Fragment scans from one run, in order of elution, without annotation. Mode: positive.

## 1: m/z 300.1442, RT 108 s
201.1535: 6; 224.2728: 6; 241.0229: 9; 265.1147: 11; 270.1998: 5; 279.9061: 4; 282.1660: 23; 283.2307: 100

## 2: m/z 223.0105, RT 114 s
112.9850: 6; 115.0745: 5; 122.1207: 8; 141.1479: 21; 147.1172: 18; 162.9507: 16; 165.0439: 66; 177.1409: 44; 191.2118: 19; 194.9654: 14; 196.8462: 12; 205.2048: 100; 206.2411: 16; 207.1292: 22; 208.0355: 19

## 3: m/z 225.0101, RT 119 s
85.1179: 8; 149.1642: 21; 153.1607: 20; 165.0807: 7; 168.1563: 11; 169.0891: 15; 179.1749: 29; 189.1994: 28; 207.2399: 100

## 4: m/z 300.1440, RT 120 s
166.9546: 8; 168.1662: 5; 169.1365: 7; 199.2504: 5; 219.0161: 11; 225.1603: 5; 226.1110: 7; 239.8463: 13; 241.0542: 15; 241.9949: 9; 256.1693: 17; 260.0305: 14; 263.9147: 6; 277.9211: 5; 282.1984: 77; 283.2622: 100; 291.0555: 37

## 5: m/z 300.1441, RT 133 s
144.0822: 13; 216.0438: 6; 241.1209: 13; 242.8090: 14; 254.2927: 9; 258.8835: 34; 261.9365: 6; 268.2135: 8; 270.1998: 16; 282.2150: 57; 283.1302: 100; 285.0268: 5

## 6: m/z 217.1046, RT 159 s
66.9182: 6; 89.0896: 9; 124.9931: 22; 158.0676: 100; 185.1743: 23; 194.1076: 6; 199.2164: 21

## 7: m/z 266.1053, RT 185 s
87.0199: 5; 95.9216: 9; 99.0944: 6; 108.0976: 4; 126.1347: 21; 142.0069: 5; 155.1424: 16; 167.2190: 9; 181.1830: 43; 185.0267: 10; 207.9365: 6; 209.1082: 5; 209.9500: 8; 229.2038: 7; 230.2769: 5; 247.2820: 17; 248.2413: 100; 249.2699: 35

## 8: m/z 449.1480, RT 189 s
128.9532: 8; 260.9922: 16; 337.0228: 64; 393.0855: 100; 449.1457: 22

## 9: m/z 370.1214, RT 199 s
135.1806: 8; 147.1066: 4; 149.0483: 8; 150.0082: 5; 156.0540: 7; 157.0453: 5; 175.1848: 5; 228.0537: 5; 243.2589: 7; 294.2001: 17; 310.1226: 11; 312.1939: 6; 322.1270: 100; 323.2139: 8; 338.1439: 31; 351.4091: 9; 352.3293: 22; 353.2632: 7

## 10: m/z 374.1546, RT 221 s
148.0506: 3; 176.0818: 52; 177.0855: 11; 374.1559: 100

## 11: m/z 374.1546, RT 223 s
148.1382: 13; 176.1447: 100; 177.1775: 20; 288.8981: 4; 338.2181: 6; 355.3090: 6; 356.1774: 21; 357.2653: 6

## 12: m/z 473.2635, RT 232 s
189.0003: 8; 199.2321: 11; 330.0878: 12; 357.0523: 8; 361.2835: 10; 388.1528: 9; 401.3408: 7; 411.2799: 12; 413.0703: 31; 415.3320: 34; 417.2196: 100; 429.1646: 17; 430.0329: 6; 431.1428: 24; 437.3020: 70; 454.7741: 27; 455.3881: 35; 456.2858: 19

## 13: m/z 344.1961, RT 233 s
128.9534: 30; 141.9137: 7; 144.1013: 12; 183.1744: 13; 207.9816: 5; 236.8962: 12; 262.8955: 8; 276.1754: 6; 284.1935: 7; 285.2057: 100; 300.0211: 7; 318.8981: 16

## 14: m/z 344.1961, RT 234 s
183.0859: 8; 284.1679: 6; 285.2773: 100; 286.7644: 7; 326.2392: 6; 327.2646: 30

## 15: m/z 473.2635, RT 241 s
343.2570: 13; 357.2423: 15; 361.1690: 12; 371.3480: 4; 400.2163: 4; 413.2266: 17; 414.0756: 8; 415.2272: 47; 417.3156: 100; 431.1621: 11; 433.8910: 5; 435.1763: 8; 436.6842: 5; 437.3476: 17; 444.3479: 6; 455.3546: 42; 456.4932: 9

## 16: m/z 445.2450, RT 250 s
271.1779: 4; 341.1382: 7; 385.1910: 10; 387.0251: 17; 388.1343: 7; 403.0284: 5; 407.0641: 4; 409.3389: 5; 427.4246: 31; 429.1090: 100; 436.7162: 9

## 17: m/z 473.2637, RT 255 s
357.2335: 13; 361.2018: 9; 371.0899: 11; 373.0845: 15; 388.9877: 6; 391.2204: 12; 413.0395: 31; 414.2657: 12; 414.9763: 37; 416.0830: 6; 417.1808: 100; 429.0270: 12; 437.3890: 63; 445.9789: 18; 454.8100: 15; 455.4415: 22; 456.2217: 9; 464.7015: 15

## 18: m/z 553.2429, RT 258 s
149.0751: 6; 248.8324: 6; 463.2513: 6; 469.1954: 5; 490.1906: 5; 493.1944: 26; 493.9557: 5; 495.2403: 100; 496.1453: 11; 509.0914: 5; 511.1710: 8; 513.0394: 6; 517.2468: 8; 521.4167: 5; 526.9676: 9; 535.3938: 59; 536.4506: 9; 541.5567: 8

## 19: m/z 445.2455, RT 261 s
219.1011: 4; 357.2484: 5; 360.8410: 9; 385.3952: 10; 387.0005: 18; 399.3922: 12; 401.2431: 9; 404.3037: 11; 409.2504: 10; 420.2759: 6; 427.2602: 61; 428.2731: 10; 429.1226: 100; 436.8107: 9

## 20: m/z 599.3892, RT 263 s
159.1869: 6; 184.1167: 60; 216.0810: 73; 298.1631: 85; 302.2032: 33; 385.2643: 18; 459.3321: 12; 467.3501: 40; 499.3084: 100

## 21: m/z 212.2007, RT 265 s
69.0975: 9; 120.0853: 10; 124.0592: 26; 126.0631: 22; 127.1547: 38; 134.9484: 29; 140.1555: 75; 151.0245: 14; 152.1488: 37; 154.1721: 54; 155.1387: 14; 156.0443: 23; 167.0471: 13; 170.1748: 30; 194.1456: 100; 195.1386: 25

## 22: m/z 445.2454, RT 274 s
309.1950: 4; 340.9295: 7; 360.2061: 5; 362.9905: 4; 385.0954: 14; 386.0186: 4; 387.0813: 20; 389.1778: 9; 391.2570: 5; 400.8860: 7; 409.3564: 12; 427.2244: 66; 428.0128: 5; 429.1008: 100

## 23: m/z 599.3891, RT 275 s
119.1160: 4; 128.9533: 8; 184.1694: 58; 216.1222: 22; 298.2012: 47; 385.2710: 19; 459.2665: 7; 499.3020: 18; 550.7834: 5; 599.3899: 100

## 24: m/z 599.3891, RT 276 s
216.1301: 9; 298.2245: 100; 385.3089: 14; 418.8447: 20; 467.4206: 13; 499.3875: 22; 514.7903: 28; 532.4163: 16; 538.6787: 18; 540.7047: 25; 541.4158: 37; 556.0694: 16; 558.9863: 10; 563.1365: 9; 581.1382: 23; 582.2319: 18; 588.4568: 27; 590.9802: 18

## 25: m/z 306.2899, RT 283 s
107.0691: 36; 120.9794: 44; 125.0617: 86; 147.1064: 27; 163.9647: 27; 179.1695: 20; 207.1400: 99; 221.0043: 58; 246.0755: 58; 247.1849: 20; 247.8780: 64; 264.1162: 24; 264.9754: 41; 270.0287: 24; 271.0905: 25; 278.8696: 18; 288.2707: 100; 289.1100: 95

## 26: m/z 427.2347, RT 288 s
111.0423: 12; 129.0406: 30; 223.0797: 5; 269.2192: 100; 315.3400: 7; 340.7860: 5; 343.2251: 5; 345.1417: 5; 367.1433: 13; 367.9830: 7; 369.2413: 13; 383.9932: 5; 386.1456: 16; 387.0109: 5; 405.8398: 5; 407.2219: 7; 409.2831: 58; 418.8513: 11

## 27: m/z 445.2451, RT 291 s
291.3350: 7; 329.3687: 8; 333.2180: 8; 341.0746: 9; 345.3365: 6; 358.8606: 7; 362.9663: 13; 373.2159: 7; 385.0148: 21; 387.1867: 16; 399.2733: 12; 403.4866: 8; 404.9126: 16; 409.4039: 34; 427.3224: 100; 428.3693: 20; 429.1165: 88; 437.0941: 17

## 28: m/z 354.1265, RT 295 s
103.0935: 100; 161.1751: 16; 175.0652: 66; 182.9986: 10; 199.9705: 27; 210.0767: 21; 268.9603: 20; 279.1501: 9; 282.3165: 11; 295.2287: 25; 312.0909: 12; 318.0797: 31; 319.2933: 20; 322.0518: 35; 323.1342: 64; 336.1877: 84; 337.2438: 20; 345.2218: 21

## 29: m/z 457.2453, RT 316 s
117.1038: 8; 223.1709: 8; 343.2858: 11; 369.1484: 13; 372.1888: 16; 374.9158: 11; 397.3278: 21; 398.0943: 9; 399.1986: 46; 400.0184: 9; 401.2254: 42; 411.2461: 8; 412.9596: 14; 413.8709: 10; 415.0124: 17; 416.3876: 19; 421.2091: 30; 439.2925: 100

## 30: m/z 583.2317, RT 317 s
184.1351: 14; 270.1517: 10; 297.2744: 20; 359.0170: 10; 369.0255: 9; 447.3518: 9; 498.1023: 16; 499.1333: 17; 501.1900: 30; 521.0731: 10; 523.2712: 26; 525.1840: 100; 539.1055: 29; 541.2515: 18; 547.5466: 9; 564.7763: 25; 565.4950: 53; 566.3891: 11

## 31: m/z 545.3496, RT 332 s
184.2192: 29; 357.3571: 18; 363.1909: 27; 376.1940: 16; 377.3269: 43; 459.2235: 30; 460.2355: 15; 463.1571: 33; 471.7864: 24; 484.6648: 16; 485.2793: 22; 486.3726: 37; 487.2413: 79; 501.1563: 26; 510.4791: 18; 525.2592: 17; 526.5275: 35; 527.4248: 100

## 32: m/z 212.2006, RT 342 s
81.0274: 6; 124.0131: 5; 126.0671: 4; 141.0792: 31; 153.1877: 100; 155.1838: 23; 165.1274: 8; 184.7992: 9; 194.1849: 20

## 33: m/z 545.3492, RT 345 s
184.0825: 20; 186.0969: 17; 306.8656: 17; 375.3002: 16; 385.3008: 22; 395.2785: 21; 416.1631: 20; 484.5583: 18; 485.1666: 42; 486.4762: 18; 487.2475: 79; 501.2907: 33; 509.1131: 34; 526.4068: 77; 527.4292: 100; 528.4414: 25; 536.6173: 39; 545.3414: 68

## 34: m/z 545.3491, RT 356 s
184.0759: 33; 185.0506: 9; 186.1775: 10; 187.0948: 8; 385.2070: 8; 400.2809: 6; 415.1832: 8; 417.0970: 6; 447.3981: 7; 460.4232: 17; 485.1228: 14; 487.1740: 26; 501.1918: 7; 503.3786: 9; 509.2843: 6; 526.3210: 97; 527.3363: 100; 528.2701: 8

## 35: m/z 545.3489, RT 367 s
184.1351: 18; 255.2898: 14; 265.2637: 19; 345.3027: 15; 371.0978: 19; 387.2610: 19; 403.0856: 24; 427.4450: 27; 469.3441: 20; 483.3699: 89; 484.2976: 82; 486.3042: 18; 487.3231: 17; 500.4207: 14; 516.2253: 19; 526.5045: 73; 527.5074: 100; 528.4338: 31

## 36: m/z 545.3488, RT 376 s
184.0142: 80; 185.0681: 14; 346.2838: 5; 387.4312: 5; 469.2889: 8; 471.2707: 7; 484.2402: 12; 485.2750: 11; 487.1921: 34; 489.2953: 6; 490.3288: 4; 501.6539: 8; 526.7225: 38; 527.4168: 100; 528.4389: 7

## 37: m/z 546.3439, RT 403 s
184.0066: 32; 185.0002: 10; 527.2906: 100; 528.3002: 46

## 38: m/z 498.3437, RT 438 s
184.0359: 100; 185.0323: 44; 186.0321: 25; 478.3431: 5; 479.3497: 51; 480.3262: 88

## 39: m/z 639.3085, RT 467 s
393.0857: 5; 394.0891: 9; 395.0914: 7; 526.1831: 14; 527.1857: 29; 582.2458: 26; 583.2485: 100; 639.3107: 16

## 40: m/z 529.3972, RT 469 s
104.1067: 38; 105.1099: 7; 184.0731: 100; 185.0768: 25; 512.3915: 9

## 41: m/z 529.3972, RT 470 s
184.0757: 44; 185.0558: 7; 511.4402: 68; 512.4034: 100

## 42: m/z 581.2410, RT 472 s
147.1171: 6; 239.0473: 6; 295.1097: 3; 337.0241: 32; 393.0867: 49; 394.0900: 6; 469.1183: 20; 525.1807: 85; 526.1841: 19; 581.2432: 100

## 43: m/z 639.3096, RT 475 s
393.0859: 5; 394.0892: 8; 395.0916: 7; 526.1834: 14; 527.1858: 30; 582.2458: 25; 583.2485: 100; 639.3110: 17

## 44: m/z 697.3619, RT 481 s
309.3086: 7; 320.8674: 4; 325.2174: 5; 371.0971: 4; 469.3621: 5; 599.6296: 5; 634.3685: 4; 637.3282: 100; 638.3806: 60; 639.3856: 20; 640.9131: 5; 659.2654: 15; 660.2998: 6; 678.5456: 4; 679.4606: 24; 680.5934: 5; 686.6071: 13; 697.3523: 39

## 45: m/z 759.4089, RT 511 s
128.9533: 6; 164.9207: 10; 184.0731: 100; 241.0597: 9; 245.0934: 15; 283.2624: 14; 284.2652: 7; 401.2079: 97; 677.4018: 33; 701.3563: 15

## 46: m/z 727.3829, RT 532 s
271.1985: 12; 415.0872: 12; 603.4275: 11; 607.6181: 9; 622.5641: 10; 624.2947: 16; 629.6132: 17; 642.2822: 62; 643.1331: 12; 645.3538: 69; 651.4214: 28; 667.2120: 41; 669.2348: 100; 683.4407: 14; 691.5251: 19; 697.5011: 11; 709.4305: 34; 710.3595: 15

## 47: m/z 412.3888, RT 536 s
223.2770: 19; 251.2548: 15; 269.0689: 12; 301.2372: 59; 310.3826: 17; 328.1112: 27; 329.3921: 28; 345.1492: 16; 349.1118: 14; 354.3795: 26; 355.4053: 10; 356.3737: 21; 357.4122: 14; 369.3039: 16; 377.4265: 22; 383.1613: 13; 394.3107: 100; 395.3460: 88

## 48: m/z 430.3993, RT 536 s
98.9837: 17; 132.0063: 11; 156.0064: 10; 173.0331: 100; 174.0257: 7; 174.0382: 17; 208.9536: 7; 283.2614: 4; 311.2959: 5; 360.0275: 6; 372.2230: 13

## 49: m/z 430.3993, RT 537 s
132.0603: 14; 173.0137: 69; 173.9857: 24; 175.0872: 52; 209.0375: 16; 311.3069: 11; 318.9686: 46; 320.0710: 9; 320.8951: 100; 342.1377: 22; 345.2260: 7; 370.2696: 7; 371.2676: 23; 372.2822: 29; 373.2375: 28; 398.2997: 11; 412.3661: 26; 413.3361: 31

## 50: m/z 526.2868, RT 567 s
104.1067: 5; 167.9795: 24; 184.0731: 12; 465.2341: 100; 526.2870: 79

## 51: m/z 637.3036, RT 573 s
336.9553: 28; 355.0904: 4; 356.2522: 5; 363.1829: 6; 393.0091: 88; 413.0321: 12; 449.0848: 8; 469.0413: 21; 525.1205: 28; 581.1936: 100; 618.4610: 6; 619.4426: 7; 628.9438: 11

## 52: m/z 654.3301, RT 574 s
295.1934: 23; 296.1972: 28; 297.2022: 12; 313.2055: 8; 314.2076: 10; 321.2093: 16; 322.2127: 25; 323.2167: 13; 329.0965: 9; 330.0993: 8; 409.0641: 6; 410.0636: 7; 541.1553: 14; 542.1594: 46; 569.3517: 7; 597.2175: 14; 598.2226: 100; 637.3040: 66

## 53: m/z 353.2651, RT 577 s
83.1032: 6; 123.1600: 6; 142.1116: 30; 149.1581: 5; 151.1886: 10; 179.0438: 6; 205.2569: 5; 257.2708: 5; 259.1755: 6; 293.2648: 14; 294.3542: 16; 295.3572: 10; 296.2725: 12; 335.3913: 100; 336.3458: 9

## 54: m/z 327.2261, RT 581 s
124.9254: 16; 133.0883: 74; 174.9972: 10; 177.1338: 23; 184.2093: 10; 192.2026: 16; 221.2555: 13; 229.1927: 10; 234.1808: 20; 235.2439: 8; 239.1395: 29; 250.9507: 78; 253.2146: 26; 281.1868: 18; 283.0571: 14; 286.1796: 8; 309.2814: 100; 310.1940: 14

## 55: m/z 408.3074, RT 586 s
137.0183: 29; 221.1747: 4; 248.1618: 23; 249.1657: 20; 250.1785: 26; 266.1723: 37; 267.1758: 39; 268.1779: 7; 334.2705: 100; 390.2988: 6; 408.3063: 21

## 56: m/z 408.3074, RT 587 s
137.0125: 7; 220.1892: 14; 221.1570: 89; 222.2198: 17; 248.1725: 12; 249.1239: 25; 250.1706: 100; 266.1585: 72; 267.2043: 5; 334.3040: 34; 362.2872: 61; 390.4264: 6; 406.2906: 7

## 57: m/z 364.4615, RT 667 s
126.0721: 12; 195.1134: 11; 258.2910: 13; 272.3373: 41; 274.7680: 17; 276.1564: 13; 279.2041: 18; 290.1505: 15; 292.2576: 10; 302.8633: 11; 304.3496: 10; 306.1335: 23; 322.1789: 17; 327.3328: 11; 329.2375: 20; 336.3444: 15; 346.1816: 79; 347.2169: 100

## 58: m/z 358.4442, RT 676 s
357.4387: 29; 358.1500: 5; 358.2921: 1; 358.3278: 1; 358.3589: 2; 358.4447: 100

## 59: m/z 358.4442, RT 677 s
183.1879: 30; 205.2037: 18; 219.1056: 25; 230.1810: 11; 238.2626: 16; 253.1877: 16; 263.1528: 10; 271.1113: 27; 279.0855: 9; 285.1924: 10; 286.2733: 20; 298.1320: 66; 298.7798: 27; 301.1868: 42; 324.3119: 10; 326.3765: 100; 340.3214: 51; 341.1866: 50

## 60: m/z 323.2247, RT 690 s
123.0544: 10; 161.1844: 9; 168.1831: 13; 180.1592: 6; 193.2198: 12; 194.1073: 8; 195.0163: 8; 227.0985: 8; 239.0085: 15; 252.2189: 17; 261.2772: 6; 263.1301: 14; 266.0200: 11; 267.3122: 6; 277.1755: 12; 295.1904: 15; 305.2573: 100; 306.2246: 25

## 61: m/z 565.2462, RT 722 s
215.1506: 5; 271.1971: 11; 279.1186: 7; 335.2009: 19; 453.1373: 7; 509.2191: 100

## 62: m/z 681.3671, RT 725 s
262.2151: 20; 402.1030: 9; 487.8054: 7; 500.5700: 12; 501.6526: 9; 518.6721: 8; 536.7953: 12; 585.6561: 7; 596.3169: 12; 599.2368: 24; 621.1924: 43; 622.4162: 100; 623.3586: 56; 634.5372: 8; 648.5586: 16; 663.2782: 60; 672.3527: 19; 673.0015: 57

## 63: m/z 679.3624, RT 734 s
563.2728: 7; 576.8399: 8; 594.1628: 18; 597.3467: 26; 607.5675: 7; 611.3000: 11; 618.5029: 12; 619.3989: 27; 620.7797: 13; 621.4285: 25; 631.2787: 7; 635.6703: 7; 639.1168: 9; 646.4721: 7; 653.9606: 9; 660.4473: 12; 661.5435: 100; 662.4633: 84

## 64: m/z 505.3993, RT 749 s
329.3305: 7; 370.8858: 5; 420.6942: 7; 445.1924: 5; 447.2148: 8; 487.3737: 13; 488.4043: 6; 496.8187: 100; 497.4241: 39

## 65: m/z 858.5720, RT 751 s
184.1195: 24; 422.2438: 24; 504.3921: 36; 647.5880: 34; 692.5506: 26; 719.5046: 24; 720.7457: 33; 771.6088: 53; 773.4215: 100; 777.5434: 64; 794.9866: 30; 796.4703: 28; 798.8323: 32; 800.2535: 90; 801.2728: 62; 814.5485: 31; 822.3170: 52; 840.6688: 55

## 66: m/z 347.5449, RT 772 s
235.0754: 7; 291.1067: 100; 292.2702: 8; 329.3557: 8

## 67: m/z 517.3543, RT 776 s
331.2623: 24; 357.3029: 36; 391.2621: 10; 425.4791: 14; 432.1570: 21; 433.3896: 24; 435.1118: 18; 441.2570: 16; 452.8347: 9; 457.2492: 22; 459.1871: 35; 474.0393: 17; 481.2401: 11; 486.2789: 20; 499.5215: 100; 500.4612: 34; 502.6096: 11; 508.4508: 17

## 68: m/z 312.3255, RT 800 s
95.0467: 8; 95.9921: 9; 129.0838: 9; 130.0326: 6; 146.0464: 8; 166.1492: 13; 213.2119: 6; 224.1230: 19; 230.0464: 7; 240.2257: 11; 254.9499: 45; 267.2180: 28; 270.2508: 15; 276.3365: 18; 278.0829: 13; 283.1659: 9; 294.1795: 100; 295.0776: 21

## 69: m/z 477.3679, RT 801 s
128.9613: 31; 165.1597: 16; 335.8757: 8; 357.2951: 11; 371.3459: 10; 392.0469: 14; 393.1311: 13; 395.1639: 11; 409.0732: 10; 417.4465: 26; 418.7269: 21; 419.3647: 32; 433.0995: 11; 435.5190: 9; 441.2328: 17; 459.3885: 44; 460.3659: 100; 468.9619: 30

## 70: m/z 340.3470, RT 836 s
284.3309: 4; 305.2913: 50; 323.3124: 100

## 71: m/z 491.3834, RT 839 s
406.1037: 5; 433.2409: 14; 473.4208: 18; 483.0499: 100

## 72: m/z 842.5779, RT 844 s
184.0820: 10; 482.5169: 6; 500.3028: 7; 544.6154: 9; 624.3996: 12; 742.1640: 9; 757.5195: 100; 758.2494: 8; 760.0186: 8; 760.6934: 25; 771.5671: 12; 783.6689: 24; 784.5893: 19; 785.3273: 8; 797.7963: 12; 821.0146: 12; 824.8633: 38; 825.6877: 10

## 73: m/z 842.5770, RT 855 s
343.2337: 32; 464.4800: 25; 502.0480: 26; 549.2798: 59; 675.6439: 27; 684.2578: 43; 702.5225: 35; 715.0911: 27; 721.6752: 30; 722.6019: 34; 762.6505: 65; 771.2531: 25; 783.6352: 100; 784.8010: 48; 798.7363: 57; 799.9632: 86; 814.8776: 50; 824.7189: 73

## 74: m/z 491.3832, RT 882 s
133.1350: 6; 319.3781: 5; 357.4415: 5; 409.1448: 14; 432.6942: 7; 433.3047: 15; 434.0842: 5; 464.2456: 5; 473.3003: 30; 474.4216: 14; 482.8461: 100; 483.5272: 20

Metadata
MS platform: LTQ Velos ETD
Study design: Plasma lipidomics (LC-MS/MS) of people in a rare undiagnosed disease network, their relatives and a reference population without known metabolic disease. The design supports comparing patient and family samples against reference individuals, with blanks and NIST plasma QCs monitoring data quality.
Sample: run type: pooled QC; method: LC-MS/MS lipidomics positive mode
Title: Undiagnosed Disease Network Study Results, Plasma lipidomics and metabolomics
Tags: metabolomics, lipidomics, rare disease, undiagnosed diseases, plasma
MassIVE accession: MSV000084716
